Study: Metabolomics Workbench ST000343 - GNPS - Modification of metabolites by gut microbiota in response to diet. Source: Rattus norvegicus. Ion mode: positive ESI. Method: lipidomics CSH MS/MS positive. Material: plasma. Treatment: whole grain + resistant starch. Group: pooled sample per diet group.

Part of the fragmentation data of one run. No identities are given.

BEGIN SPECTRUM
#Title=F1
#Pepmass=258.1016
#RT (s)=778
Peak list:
(77.0401, 54)
(82.0485, 27)
(92.9115, 19)
(96.9578, 21)
(106.0584, 100)
(106.9390, 64)
(128.1047, 27)
(131.0339, 45)
(136.1525, 20)
(150.0647, 25)
(150.1335, 27)
(191.9188, 23)
(207.9154, 19)
(227.0265, 19)
(240.2950, 20)
(253.7544, 24)
(254.1299, 25)
END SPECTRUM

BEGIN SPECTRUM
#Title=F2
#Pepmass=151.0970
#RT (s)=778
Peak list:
(42.0331, 100)
(42.0557, 66)
(45.0359, 84)
(69.8977, 63)
(106.9865, 43)
(141.9228, 45)
(146.8229, 45)
END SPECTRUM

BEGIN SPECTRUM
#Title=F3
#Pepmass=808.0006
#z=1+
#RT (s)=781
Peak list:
(66.0115, 4)
(138.1522, 8)
(138.1794, 6)
(141.9022, 5)
(156.0749, 6)
(188.7727, 6)
(213.7619, 5)
(256.7920, 5)
(309.3064, 5)
(333.6801, 5)
(407.8801, 5)
(518.3125, 5)
(526.5574, 5)
(542.8140, 5)
(577.4398, 7)
(577.6138, 5)
(601.4753, 5)
(668.4951, 5)
(706.5212, 5)
(730.2761, 7)
(730.3533, 5)
(764.8238, 5)
(807.9915, 100)
END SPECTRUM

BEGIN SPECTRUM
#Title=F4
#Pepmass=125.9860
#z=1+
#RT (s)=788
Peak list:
(42.2906, 16)
(42.9461, 100)
(61.8603, 12)
(65.8073, 12)
(80.6239, 9)
(89.3690, 20)
(93.3680, 21)
(93.4055, 11)
(117.3779, 13)
END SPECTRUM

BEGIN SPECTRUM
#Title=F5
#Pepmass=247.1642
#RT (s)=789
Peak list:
(42.0341, 55)
(68.0146, 29)
(69.9355, 26)
(74.0378, 46)
(90.0927, 30)
(112.0305, 25)
(146.0689, 100)
(186.0674, 26)
(188.8174, 28)
(203.8842, 38)
(216.0182, 38)
(240.7749, 33)
(244.1644, 62)
END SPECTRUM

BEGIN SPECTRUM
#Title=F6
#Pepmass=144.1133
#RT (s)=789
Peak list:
(42.0361, 100)
(42.9092, 83)
(69.9260, 59)
(93.8608, 45)
END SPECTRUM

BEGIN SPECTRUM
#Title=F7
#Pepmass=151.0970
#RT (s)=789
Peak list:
(51.8961, 5)
(55.0502, 4)
(79.0593, 4)
(94.9522, 100)
(94.9989, 12)
(95.0408, 13)
(130.1672, 3)
END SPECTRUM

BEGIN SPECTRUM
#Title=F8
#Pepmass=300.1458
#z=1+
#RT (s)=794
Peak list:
(59.0292, 30)
(59.0445, 14)
(80.0508, 41)
(91.1264, 12)
(93.0674, 33)
(106.0630, 70)
(106.0855, 40)
(106.1180, 15)
(107.0667, 65)
(107.0863, 14)
(108.9760, 100)
(109.0023, 34)
(118.9954, 23)
(136.0542, 74)
(168.0365, 23)
(185.0837, 17)
(192.8726, 13)
(208.0730, 19)
(236.8849, 17)
(241.1447, 13)
(254.1195, 17)
(268.3327, 14)
(295.2960, 18)
END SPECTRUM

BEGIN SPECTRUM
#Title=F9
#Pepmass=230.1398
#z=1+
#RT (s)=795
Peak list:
(42.0347, 36)
(42.0608, 20)
(57.9339, 9)
(81.0436, 47)
(81.0886, 13)
(88.9139, 12)
(104.0653, 10)
(105.0497, 10)
(108.0595, 13)
(118.0621, 21)
(124.0737, 12)
(132.0690, 17)
(148.0879, 100)
(148.1893, 15)
(149.0766, 30)
(161.0869, 14)
(164.1127, 10)
END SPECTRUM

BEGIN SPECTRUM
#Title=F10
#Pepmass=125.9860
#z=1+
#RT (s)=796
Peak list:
(40.8745, 100)
(40.8938, 16)
(40.9705, 18)
(43.0284, 34)
(43.0560, 12)
(43.0900, 6)
(59.2309, 4)
(84.4911, 5)
(85.7497, 7)
(90.1804, 6)
(92.1493, 5)
(108.6057, 6)
END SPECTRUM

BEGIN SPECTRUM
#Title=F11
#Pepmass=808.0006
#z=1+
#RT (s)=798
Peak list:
(104.0765, 19)
(142.1747, 18)
(244.2108, 24)
(269.0356, 19)
(270.9453, 16)
(345.9935, 26)
(368.2278, 16)
(369.4031, 17)
(402.1440, 25)
(429.3948, 20)
(441.8412, 20)
(458.4758, 19)
(505.0365, 19)
(509.4324, 16)
(526.0963, 16)
(536.9689, 56)
(599.4627, 19)
(606.0908, 24)
(613.4949, 19)
(621.6465, 100)
(661.6330, 19)
(668.1846, 19)
(694.1937, 23)
(705.2396, 23)
(722.5663, 16)
(731.4406, 16)
END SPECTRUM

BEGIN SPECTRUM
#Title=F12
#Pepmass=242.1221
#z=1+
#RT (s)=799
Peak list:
(92.0610, 30)
(93.0526, 100)
(106.0609, 69)
(106.1235, 13)
(132.0228, 12)
(161.0656, 8)
(182.0493, 23)
(189.9030, 10)
(195.2354, 10)
(197.7880, 10)
(219.1195, 9)
END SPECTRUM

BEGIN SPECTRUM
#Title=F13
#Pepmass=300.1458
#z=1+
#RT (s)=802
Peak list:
(59.0283, 7)
(59.0497, 4)
(79.0585, 8)
(79.0779, 9)
(93.0557, 19)
(93.0786, 6)
(93.9722, 5)
(106.0666, 100)
(106.1245, 7)
(118.9944, 12)
(119.0205, 6)
(123.1158, 15)
(128.1438, 4)
(134.0748, 26)
(134.1093, 7)
(135.0015, 15)
(143.8316, 4)
(186.0674, 5)
(282.1396, 15)
(282.2270, 5)
(293.9750, 5)
(300.1457, 34)
END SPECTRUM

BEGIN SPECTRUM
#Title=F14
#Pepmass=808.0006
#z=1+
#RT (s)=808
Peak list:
(126.1424, 9)
(136.0312, 10)
(145.8591, 9)
(159.8942, 10)
(169.1172, 9)
(213.2080, 10)
(236.9586, 26)
(283.9579, 9)
(286.1775, 9)
(344.9841, 12)
(351.9391, 11)
(378.8182, 10)
(394.6855, 13)
(395.4135, 12)
(401.2645, 65)
(401.3558, 15)
(451.4677, 9)
(462.7782, 10)
(492.4967, 12)
(551.4667, 16)
(555.3042, 9)
(564.2469, 38)
(574.4845, 12)
(609.0898, 39)
(652.9183, 9)
(764.3348, 11)
(788.8453, 9)
(808.0072, 100)
END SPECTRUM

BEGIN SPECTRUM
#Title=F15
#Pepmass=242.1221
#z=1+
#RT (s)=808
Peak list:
(40.0173, 8)
(80.0526, 52)
(92.0484, 41)
(93.0517, 53)
(103.1216, 9)
(106.0686, 100)
(106.1386, 8)
(136.9444, 8)
(141.8543, 9)
(160.0823, 23)
(194.1255, 10)
(195.2275, 9)
(220.9933, 8)
(238.9523, 8)
END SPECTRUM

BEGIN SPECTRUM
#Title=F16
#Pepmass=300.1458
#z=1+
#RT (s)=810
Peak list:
(45.0065, 4)
(77.0392, 7)
(80.0529, 5)
(93.0561, 39)
(94.0635, 9)
(106.0644, 100)
(119.0145, 3)
(147.0371, 8)
(155.1440, 4)
(208.0484, 11)
(208.2638, 4)
(237.0896, 10)
(282.1561, 4)
(300.1437, 29)
END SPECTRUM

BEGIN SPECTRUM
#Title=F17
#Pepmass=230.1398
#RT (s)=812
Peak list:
(77.0385, 25)
(103.0226, 38)
(106.0587, 43)
(124.0825, 19)
(136.8369, 12)
(148.0779, 16)
(166.8219, 27)
(171.0921, 34)
(213.1170, 100)
(213.1533, 11)
(213.8542, 11)
END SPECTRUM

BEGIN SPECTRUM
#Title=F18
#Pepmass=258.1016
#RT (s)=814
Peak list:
(93.0546, 59)
(93.1083, 10)
(106.0686, 100)
(146.0825, 11)
(166.9133, 9)
(198.0851, 17)
(198.1355, 8)
(198.2002, 8)
(219.0429, 9)
(230.1561, 9)
(258.1001, 19)
END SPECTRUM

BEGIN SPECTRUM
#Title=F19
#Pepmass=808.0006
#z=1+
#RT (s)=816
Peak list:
(51.0761, 12)
(53.0280, 10)
(57.9692, 8)
(62.9481, 7)
(79.8765, 8)
(162.8278, 9)
(169.0354, 8)
(208.8278, 10)
(230.8362, 10)
(274.8456, 8)
(312.9655, 7)
(313.1648, 7)
(389.2133, 8)
(405.4711, 8)
(413.1641, 8)
(426.4509, 7)
(460.3797, 9)
(500.2566, 7)
(522.9130, 8)
(525.0294, 8)
(529.9902, 8)
(530.2416, 9)
(568.1965, 8)
(587.7629, 8)
(590.0913, 9)
(592.7314, 9)
(597.6641, 9)
(651.6441, 13)
(664.6703, 9)
(684.9928, 7)
(800.0594, 18)
(803.2946, 7)
(807.9978, 100)
END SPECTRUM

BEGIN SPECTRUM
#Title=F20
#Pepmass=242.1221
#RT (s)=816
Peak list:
(57.0382, 17)
(57.0628, 16)
(78.9971, 30)
(93.0557, 23)
(93.0809, 15)
(106.0676, 100)
(106.1251, 20)
(122.0605, 40)
(136.0724, 8)
(161.1272, 14)
(178.0669, 29)
(194.7706, 9)
(209.0855, 21)
(214.0839, 41)
(214.1309, 16)
(238.1099, 8)
END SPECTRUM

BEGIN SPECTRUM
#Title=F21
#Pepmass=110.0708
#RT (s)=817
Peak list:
(40.4474, 27)
(41.7408, 25)
(47.4049, 38)
(63.3268, 27)
(63.9041, 27)
(65.0388, 59)
(69.7770, 33)
(85.1814, 100)
(86.0506, 27)
(86.2639, 30)
END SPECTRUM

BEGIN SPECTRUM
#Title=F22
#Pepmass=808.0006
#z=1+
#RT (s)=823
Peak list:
(61.9899, 6)
(116.8683, 8)
(176.8003, 9)
(178.7832, 5)
(187.2318, 6)
(187.9989, 5)
(277.1741, 5)
(316.2655, 6)
(338.8442, 20)
(348.7031, 6)
(361.7555, 5)
(380.0882, 6)
(389.0317, 6)
(394.3640, 5)
(428.2039, 9)
(430.9223, 6)
(463.8174, 5)
(476.5456, 13)
(525.9678, 25)
(583.0081, 5)
(599.5406, 7)
(662.3472, 5)
(691.1548, 5)
(702.2147, 5)
(801.4398, 6)
(803.2788, 5)
(807.9927, 100)
END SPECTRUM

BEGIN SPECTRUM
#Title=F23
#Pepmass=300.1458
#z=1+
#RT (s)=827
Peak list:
(43.0143, 6)
(45.0357, 18)
(67.0472, 12)
(90.9727, 12)
(93.0591, 54)
(106.0642, 100)
(106.1415, 6)
(108.0753, 16)
(108.9800, 36)
(147.0491, 5)
(150.0367, 9)
(150.0563, 7)
(176.0980, 7)
(191.9825, 4)
(216.9480, 5)
(222.8250, 4)
(257.7500, 4)
(282.1430, 5)
(300.1461, 21)
END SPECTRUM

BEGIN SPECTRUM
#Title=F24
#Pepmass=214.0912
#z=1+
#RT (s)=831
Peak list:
(54.9779, 6)
(63.9820, 6)
(67.0515, 7)
(78.0391, 19)
(78.9785, 19)
(78.9974, 8)
(79.9190, 6)
(106.0618, 100)
(119.0737, 13)
(134.1014, 14)
(154.0294, 16)
(154.0725, 8)
(181.1101, 7)
(183.9893, 6)
(196.2239, 6)
END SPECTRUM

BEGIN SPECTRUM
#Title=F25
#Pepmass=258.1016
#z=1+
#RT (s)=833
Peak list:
(54.0322, 6)
(54.0470, 4)
(68.0275, 4)
(78.9055, 4)
(88.9754, 4)
(93.0581, 57)
(93.1290, 4)
(105.1425, 5)
(106.0617, 100)
(106.1180, 8)
(133.0141, 5)
(155.0851, 4)
(184.0917, 4)
(229.0418, 4)
(240.0820, 13)
(240.9992, 4)
END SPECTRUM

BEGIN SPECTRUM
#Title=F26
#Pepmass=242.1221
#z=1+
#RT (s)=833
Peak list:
(42.9756, 16)
(44.9758, 13)
(54.9694, 10)
(58.9572, 10)
(66.0437, 61)
(93.1211, 13)
(106.0649, 100)
(106.1416, 13)
(108.0982, 15)
(129.8663, 15)
(159.0646, 18)
(168.0462, 25)
(171.0953, 10)
(199.1311, 10)
(214.8638, 10)
(232.2520, 12)
END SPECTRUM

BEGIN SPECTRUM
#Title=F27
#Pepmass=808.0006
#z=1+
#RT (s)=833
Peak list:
(96.1227, 5)
(112.0220, 5)
(143.8367, 5)
(218.8733, 5)
(227.8091, 6)
(323.7768, 5)
(325.3600, 5)
(343.1904, 5)
(363.7615, 5)
(365.3045, 5)
(370.2535, 7)
(392.3587, 5)
(414.2258, 10)
(438.4814, 6)
(481.3602, 5)
(487.1734, 5)
(498.1393, 5)
(510.0684, 8)
(533.4324, 5)
(535.8068, 7)
(540.4619, 5)
(608.9229, 7)
(664.8190, 14)
(726.5190, 8)
(729.1904, 4)
(731.9228, 6)
(765.0157, 5)
(807.9909, 100)
END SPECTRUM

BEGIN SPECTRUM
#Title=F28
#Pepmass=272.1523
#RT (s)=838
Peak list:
(54.9099, 6)
(64.0463, 18)
(105.1146, 7)
(107.0609, 100)
(147.0708, 19)
(150.0693, 11)
(157.0732, 68)
(157.1094, 13)
(164.1202, 10)
(166.9581, 8)
(177.1740, 9)
(190.1311, 34)
(190.1902, 11)
(215.7992, 8)
(226.8735, 8)
(230.1295, 15)
(231.1100, 26)
END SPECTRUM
